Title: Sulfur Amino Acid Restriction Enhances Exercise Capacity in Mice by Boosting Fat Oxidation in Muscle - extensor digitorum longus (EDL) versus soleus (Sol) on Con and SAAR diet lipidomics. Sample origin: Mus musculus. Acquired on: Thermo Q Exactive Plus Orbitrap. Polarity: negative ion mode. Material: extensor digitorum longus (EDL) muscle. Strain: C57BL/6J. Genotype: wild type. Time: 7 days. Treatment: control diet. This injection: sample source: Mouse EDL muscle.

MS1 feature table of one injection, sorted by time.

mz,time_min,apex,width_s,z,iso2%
388.285,9.73,1.5e5,6,-,-
558.449,9.73,1.5e5,8,-,-
489.097,9.73,1.4e5,10,-,-
813.430,9.73,1.2e5,8,-,-
721.565,9.73,1.1e5,11,-,-
541.426,9.76,8.1e5,7,1,-
313.080,9.76,5.3e5,8,-,-
223.028,9.76,3.7e5,10,-,-
397.332,9.76,2.6e5,13,-,-
771.469,9.76,2.2e5,8,1,-
645.130,9.76,1.9e5,8,-,-
672.149,9.76,1.6e5,7,-,-
478.052,9.76,1.6e5,10,-,-
555.475,9.76,1.2e5,7,-,-
239.060,9.76,1.2e5,11,-,-
375.234,9.76,1.1e5,18,-,-
271.119,9.76,1.1e5,53,-,-
563.409,9.78,5.5e5,10,1,-
289.217,9.78,5.2e5,10,1,-
379.247,9.78,2.7e5,8,-,-
647.129,9.78,1.7e5,8,-,-
458.086,9.78,1.4e5,10,-,-
740.616,9.78,1.2e5,8,-,-
557.479,9.78,1.2e5,6,-,-
477.394,9.78,1.2e5,13,-,-
241.145,9.78,1.0e5,21,-,-
275.202,9.80,3.3e5,11,-,-
927.813,9.80,1.6e5,7,-,-
391.208,9.80,1.6e5,6,-,-
355.322,9.80,1.5e5,18,-,-
551.409,9.80,1.3e5,7,-,-
685.397,9.83,2.6e5,17,1,-
227.090,9.83,2.1e5,7,-,-
337.237,9.83,1.2e5,13,-,-
679.982,9.83,1.2e5,8,-,-
415.307,9.85,5.4e5,8,1,-
701.391,9.85,1.7e5,10,-,-
559.226,9.85,1.7e5,20,-,-
534.071,9.85,1.6e5,7,-,-
299.150,9.85,1.5e5,7,-,-
569.458,9.85,1.4e5,10,-,-
245.103,9.85,1.4e5,31,-,-
760.586,9.87,6.0e5,10,1,-
757.610,9.87,4.8e5,13,1,-
313.401,9.87,4.7e5,11,-,-
733.566,9.87,4.3e5,13,1,-
669.510,9.87,2.7e5,8,1,-
870.513,9.87,2.4e5,25,-,-
852.503,9.87,2.3e5,28,-,-
973.630,9.87,1.9e5,8,-,-
488.098,9.87,1.7e5,15,-,-
591.440,9.87,1.6e5,6,-,-
523.437,9.87,1.5e5,24,-,-
207.139,9.87,1.5e5,17,-,-
537.452,9.87,1.4e5,10,-,-
687.411,9.87,1.3e5,15,-,-
453.179,9.87,1.1e5,17,-,-
467.279,9.87,1.0e5,8,-,-
615.442,9.90,9.6e5,11,1,11
478.227,9.90,2.1e5,20,-,-
739.585,9.90,1.6e5,4,-,-
350.176,9.90,1.4e5,8,-,-
664.965,9.90,1.4e5,25,1,-
373.275,9.90,1.3e5,31,-,-
489.097,9.90,1.3e5,8,-,-
407.220,9.90,1.3e5,7,-,-
411.194,9.90,1.0e5,7,-,-
387.199,9.90,1.0e5,10,-,-
567.333,9.90,1.0e5,6,-,-
215.129,9.90,1.0e5,14,-,-
586.433,9.90,1.0e5,14,-,-
301.046,9.92,7.1e5,19,1,-
439.379,9.92,2.7e5,13,-,-
383.317,9.92,2.4e5,11,-,-
719.427,9.92,2.4e5,14,1,-
848.566,9.92,2.0e5,18,-,-
979.578,9.92,1.0e5,6,-,-
810.493,9.94,3.5e5,32,1,29
453.359,9.94,1.2e5,14,-,-
301.382,9.97,9.3e5,11,-,-
993.860,9.97,7.7e5,7,1,20
409.369,9.97,7.3e5,15,1,-
359.177,9.97,4.5e5,17,1,30
864.561,9.97,3.4e5,18,1,-
386.195,9.97,3.2e5,17,-,-
257.819,9.97,2.6e5,73,-,-
491.411,9.97,1.9e5,11,-,-
725.641,9.99,7.0e5,10,1,-
793.628,9.99,4.3e5,7,1,-
530.197,9.99,2.8e5,17,1,-
819.649,9.99,2.8e5,7,1,-
811.587,9.99,2.0e5,10,1,-
679.633,9.99,1.8e5,8,-,-
821.660,9.99,1.8e5,6,-,-
786.639,9.99,1.7e5,7,-,-
842.479,9.99,1.7e5,7,-,-
315.253,9.99,1.6e5,8,-,-
945.790,9.99,1.5e5,10,1,-
437.192,9.99,1.5e5,17,-,-
910.545,9.99,1.0e5,10,-,-
485.348,9.99,1.0e5,10,-,-
253.254,10.01,2.1e5,11,-,-
385.169,10.01,1.7e5,10,-,-
657.511,10.01,1.4e5,10,-,-
507.311,10.01,1.3e5,29,-,-
389.306,10.01,1.2e5,102,-,-
471.348,10.01,1.2e5,28,-,-
683.595,10.04,5.3e5,11,1,-
393.337,10.04,5.2e5,10,1,-
439.252,10.04,2.8e5,18,1,-
547.226,10.04,1.7e5,12,-,-
699.600,10.06,7.1e5,14,1,24
465.223,10.06,5.1e5,18,1,-
686.569,10.06,4.0e5,11,1,-
659.550,10.06,4.0e5,11,1,42
953.829,10.06,3.3e5,11,1,-
479.411,10.06,3.3e5,29,1,-
761.923,10.06,2.3e5,10,-,-
912.560,10.06,2.2e5,31,1,-
481.298,10.06,1.9e5,17,1,-
858.597,10.06,1.8e5,15,-,-
507.442,10.06,1.7e5,15,-,-
999.869,10.06,1.7e5,6,-,-
369.204,10.06,1.5e5,21,-,-
793.587,10.06,1.1e5,10,-,-
841.627,10.08,9.6e5,17,1,12
965.759,10.08,5.0e5,13,1,27
397.205,10.08,4.3e5,15,1,-
425.400,10.08,3.6e5,11,1,-
404.296,10.08,2.7e5,13,-,-
997.763,10.08,2.4e5,11,1,-
707.427,10.08,1.9e5,11,-,-
955.841,10.08,1.8e5,10,-,-
860.448,10.08,1.5e5,15,1,-
875.485,10.08,1.3e5,7,-,-
555.442,10.08,1.3e5,11,-,-
217.003,10.08,1.3e5,48,-,-
737.215,10.08,1.2e5,10,-,-
817.584,10.08,1.1e5,11,1,63
259.816,10.08,1.1e5,57,-,-
831.644,10.08,1.1e5,13,-,-
813.597,10.10,9.3e5,15,1,18
779.588,10.10,6.0e5,17,1,45
301.056,10.10,5.4e5,8,1,-
806.607,10.10,3.8e5,17,1,24
760.298,10.10,3.2e5,13,-,-
789.636,10.10,3.2e5,11,1,-
736.222,10.10,2.3e5,13,-,-
379.229,10.10,2.0e5,12,-,-
778.593,10.10,2.0e5,28,-,-
495.442,10.10,1.8e5,13,-,-
862.444,10.10,1.7e5,15,1,28
239.121,10.10,1.6e5,7,-,-
776.623,10.10,1.4e5,25,-,-
761.945,10.10,1.3e5,10,1,-
803.618,10.10,1.2e5,8,-,-
993.789,10.10,1.2e5,8,-,-
337.194,10.10,1.1e5,8,-,-
823.621,10.10,1.1e5,10,1,-
817.540,10.10,1.1e5,14,1,-
482.430,10.10,1.0e5,8,-,-
831.556,10.13,4.4e5,15,1,-
941.829,10.13,4.0e5,10,1,29
857.594,10.13,3.3e5,14,-,-
537.452,10.13,2.3e5,17,1,-
525.452,10.13,2.1e5,18,-,-
367.321,10.13,2.1e5,15,-,-
497.421,10.13,2.0e5,15,1,-
734.959,10.13,1.8e5,6,1,-
817.630,10.13,1.5e5,8,-,-
834.603,10.13,1.4e5,13,-,-
313.044,10.13,1.1e5,8,-,-
543.442,10.13,1.1e5,11,-,-
610.409,10.15,9.0e5,10,1,9
335.220,10.15,2.1e5,17,-,-
829.631,10.15,1.7e5,13,1,-
282.244,10.15,1.6e5,10,-,-
521.457,10.15,1.4e5,17,1,-
319.228,10.15,1.4e5,8,-,-
805.610,10.15,1.3e5,13,-,-
595.494,10.15,1.2e5,25,-,-
270.252,10.17,2.0e5,20,-,-
831.491,10.17,1.3e5,11,1,-
425.218,10.17,1.3e5,13,-,-
405.300,10.17,1.2e5,15,-,-
795.587,10.17,1.1e5,15,-,-
372.291,10.20,8.7e5,10,1,-
242.176,10.20,6.1e5,10,1,-
499.364,10.20,2.3e5,10,-,-
291.233,10.20,1.8e5,25,-,-
785.447,10.20,1.3e5,7,-,-
282.252,10.22,1.8e5,14,-,-
327.290,10.22,1.1e5,17,-,-
421.369,10.24,4.4e5,18,1,-
411.348,10.24,1.1e5,21,-,-
887.512,10.27,1.1e5,24,1,-
711.448,10.27,1.1e5,8,1,-
311.259,10.29,1.4e5,11,-,-
459.361,10.31,3.6e5,10,1,30
846.551,10.31,2.3e5,21,-,-
